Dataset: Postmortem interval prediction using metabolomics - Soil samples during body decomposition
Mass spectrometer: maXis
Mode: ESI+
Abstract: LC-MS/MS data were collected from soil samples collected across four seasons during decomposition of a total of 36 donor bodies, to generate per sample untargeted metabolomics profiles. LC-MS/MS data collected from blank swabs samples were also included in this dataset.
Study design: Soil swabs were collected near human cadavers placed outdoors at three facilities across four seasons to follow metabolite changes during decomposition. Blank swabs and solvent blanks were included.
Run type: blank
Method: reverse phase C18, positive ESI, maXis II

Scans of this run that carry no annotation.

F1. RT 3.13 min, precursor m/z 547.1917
strong (>30%): 337.1008
medium (5-30%): 233.0759 338.1051
weak (<5%): 234.0827 339.1110

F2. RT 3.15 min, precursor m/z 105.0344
strong (>30%): 105.0342
medium (5-30%): 104.1289 105.0743 105.3662
weak (<5%): 105.1949

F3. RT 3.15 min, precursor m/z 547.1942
strong (>30%): 337.1040
medium (5-30%): 233.0771 338.1079
weak (<5%): 234.0852 337.0152

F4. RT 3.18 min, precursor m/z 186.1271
strong (>30%): 105.0156 107.0841 125.0661 163.1113 181.9538
medium (5-30%): 125.0993

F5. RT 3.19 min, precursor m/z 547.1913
strong (>30%): 337.1028
medium (5-30%): 233.0760 338.1086
weak (<5%): 234.0824 339.1068

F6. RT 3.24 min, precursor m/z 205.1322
strong (>30%): 83.4621 196.1139

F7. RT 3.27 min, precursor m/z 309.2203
strong (>30%): 117.0956 175.1363 181.0950 193.1452 194.1490 234.1811 245.0925 251.1969 293.2253 299.0785
medium (5-30%): 117.0728 143.0512 233.1755 288.0659 307.1004 307.1506

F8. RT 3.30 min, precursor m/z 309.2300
strong (>30%): 117.0897 175.1345
medium (5-30%): 175.1008 193.1367 233.1632 233.1834 234.1857 239.0738 241.0243 241.0503 262.1056 267.1474 283.0250 284.1214 291.1953 307.1179 307.1495

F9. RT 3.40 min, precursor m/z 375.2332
strong (>30%): 375.2334
medium (5-30%): 85.0959 150.0652
weak (<5%): 149.0347 163.0755 183.7752 205.0891 213.1190 233.0475 233.0695 263.1372 273.0526 293.0023 318.1937 318.8723 331.1981 331.2302 337.0786 355.2406 358.1761 372.0639

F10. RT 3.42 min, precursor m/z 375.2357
strong (>30%): 375.2310
medium (5-30%): 149.0616 339.0147
weak (<5%): 149.0353 150.0715 205.1343 329.0735 331.2322 373.2038

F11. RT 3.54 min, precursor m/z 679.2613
strong (>30%): 337.1028 365.1336
medium (5-30%): 338.1014 365.0717 366.1421
weak (<5%): 367.1425

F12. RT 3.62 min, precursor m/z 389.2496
strong (>30%): 389.2469
medium (5-30%): 124.1091 149.0014 167.0324 228.9975 233.0139 347.0682 349.0681
weak (<5%): 223.0966 233.0869 261.1082 320.9713 341.0779 353.3062 357.0720 387.2013 387.2254

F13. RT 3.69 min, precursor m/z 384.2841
strong (>30%): 117.0915 175.1314 215.0253 367.2653
medium (5-30%): 149.0288 164.1085 176.1321 233.1594 262.0432 283.7576 291.2130 329.0404 331.1970 332.2209 349.2028 360.2108 367.0859 368.2425 368.2797 369.2502

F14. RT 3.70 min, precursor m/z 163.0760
strong (>30%): 105.0261 163.0763

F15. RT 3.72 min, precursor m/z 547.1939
strong (>30%): 337.1033
medium (5-30%): 233.0792 338.1025
weak (<5%): 234.0780 338.0602

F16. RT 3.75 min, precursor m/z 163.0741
strong (>30%): 105.0329 163.0723
medium (5-30%): 106.0232 145.0622
weak (<5%): 105.1310

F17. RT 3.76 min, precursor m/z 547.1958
strong (>30%): 337.1046
medium (5-30%): 233.0776 338.1062 339.1080
weak (<5%): 338.0182 339.0865

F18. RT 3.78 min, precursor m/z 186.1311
strong (>30%): 186.1312
medium (5-30%): 116.9721 163.0902 163.1144 164.0643 164.1128 165.1129 167.1487 168.0623 169.0761 181.1262
weak (<5%): 182.1216

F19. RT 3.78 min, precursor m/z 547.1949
strong (>30%): 337.1032
medium (5-30%): 233.0800 338.1074
weak (<5%): 337.0287 339.0976

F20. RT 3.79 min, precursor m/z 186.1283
strong (>30%): 163.1156 181.1256 186.1316
medium (5-30%): 107.0527 123.0843 125.0621 127.0980 135.0912 145.1056 146.1149 164.1159 167.1013 168.0014 169.0885 169.1143 175.0723

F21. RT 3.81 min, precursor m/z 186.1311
strong (>30%): 163.1113 164.1130 181.1270 186.1336
medium (5-30%): 95.0126 107.0526 123.0640 127.0978 163.1382

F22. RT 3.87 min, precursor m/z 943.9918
strong (>30%): 943.9797
medium (5-30%): 198.0034 275.1476 424.9816 587.1502 605.1716 664.3533 790.0025
weak (<5%): 316.0009 321.8707 496.1575 600.9335 724.1176 730.6818 739.2504 825.2240 923.0609

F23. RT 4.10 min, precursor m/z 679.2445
strong (>30%): 337.1044 365.1344
medium (5-30%): 338.1057 366.1352
weak (<5%): 365.0353 366.0571 367.1501

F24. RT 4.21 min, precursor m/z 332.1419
strong (>30%): 149.0606
medium (5-30%): 105.0361 149.0195 150.0659 315.1267
weak (<5%): 148.9944 149.8827 263.1400 308.0623 314.0567 317.1188 330.1948

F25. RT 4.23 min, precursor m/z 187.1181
strong (>30%): 95.0600 164.1171

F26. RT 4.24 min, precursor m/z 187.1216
strong (>30%): 187.1211
medium (5-30%): 105.0404 144.0939 145.1034 163.0812

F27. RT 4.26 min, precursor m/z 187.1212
strong (>30%): 187.1225
medium (5-30%): 95.0743 123.0506 165.1255 169.0886 181.0420

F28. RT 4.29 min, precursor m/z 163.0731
strong (>30%): 163.0749
medium (5-30%): 105.0294

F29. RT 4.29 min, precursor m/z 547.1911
strong (>30%): 337.1042
medium (5-30%): 233.0761 338.1088
weak (<5%): 234.0859 337.0128 339.1053

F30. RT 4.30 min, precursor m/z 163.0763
strong (>30%): 105.0369 163.0782
medium (5-30%): 105.0047 117.0664 139.9880
